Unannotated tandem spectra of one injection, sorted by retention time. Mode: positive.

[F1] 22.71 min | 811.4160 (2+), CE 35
m/z,RA
666.089,13.7
666.935,4.1
680.211,51.0
680.944,15.0
722.754,10.8
723.679,4.2
728.086,8.3
736.695,100.0
737.562,31.0
788.277,21.4
789.040,7.2
793.331,9.8
794.100,4.1
801.910,6.3
995.576,3.0
1065.450,7.1
1066.432,5.4
1164.492,10.7
1165.524,15.4
1166.538,4.5
1221.602,5.7
1222.566,7.2
1223.580,3.6

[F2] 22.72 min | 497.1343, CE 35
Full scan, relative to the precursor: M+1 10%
m/z,RA
221.044,14.3
222.125,6.8
237.957,10.3
238.965,5.5
367.032,69.4
368.060,100.0

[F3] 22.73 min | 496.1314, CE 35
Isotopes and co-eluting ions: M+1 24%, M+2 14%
m/z,RA
221.033,11.7
238.026,7.4
367.080,100.0

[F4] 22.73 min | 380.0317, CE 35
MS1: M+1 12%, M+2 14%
m/z,RA
311.934,100.0

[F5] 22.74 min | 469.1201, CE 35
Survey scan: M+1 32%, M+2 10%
m/z,RA
211.041,5.1
265.099,3.6
340.027,100.0

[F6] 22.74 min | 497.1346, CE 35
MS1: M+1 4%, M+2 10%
m/z,RA
221.019,12.8
222.086,7.1
237.978,8.4
239.012,6.1
367.048,67.4
368.005,100.0

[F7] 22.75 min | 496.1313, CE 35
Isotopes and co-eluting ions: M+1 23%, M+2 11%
m/z,RA
221.146,12.4
237.992,8.3
367.044,100.0

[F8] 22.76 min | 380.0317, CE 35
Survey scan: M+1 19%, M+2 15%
m/z,RA
311.965,100.0

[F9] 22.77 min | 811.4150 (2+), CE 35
m/z,RA
666.154,9.6
680.161,42.6
680.984,10.5
722.689,11.2
723.428,3.1
728.204,4.5
736.631,100.0
737.460,21.2
787.855,5.6
788.482,13.6
793.127,6.5
794.018,4.7
801.775,3.3
994.431,3.4
1065.451,5.0
1066.399,4.0
1164.562,13.4
1165.566,12.9
1166.536,3.7
1221.546,5.6
1222.563,4.6

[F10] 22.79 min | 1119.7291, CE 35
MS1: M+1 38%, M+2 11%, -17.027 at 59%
m/z,RA
365.290,6.3
828.217,7.9
864.556,7.0
871.428,15.9
877.640,23.1
957.456,22.2
1021.385,97.9
1055.176,22.2
1078.433,19.6
1101.234,100.0

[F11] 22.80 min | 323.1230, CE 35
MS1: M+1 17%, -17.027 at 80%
m/z,RA
306.058,100.0

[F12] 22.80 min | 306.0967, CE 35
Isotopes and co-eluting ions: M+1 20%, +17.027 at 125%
m/z,RA
130.122,100.0

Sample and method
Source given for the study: Brassica oleracea var. capitata
Instrument: LTQ-FT (Thermo Fisher Scientific)
Run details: tissue: leaf; organism: Brassica oleracea var. capitata; cultivar: K7-705
Dataset: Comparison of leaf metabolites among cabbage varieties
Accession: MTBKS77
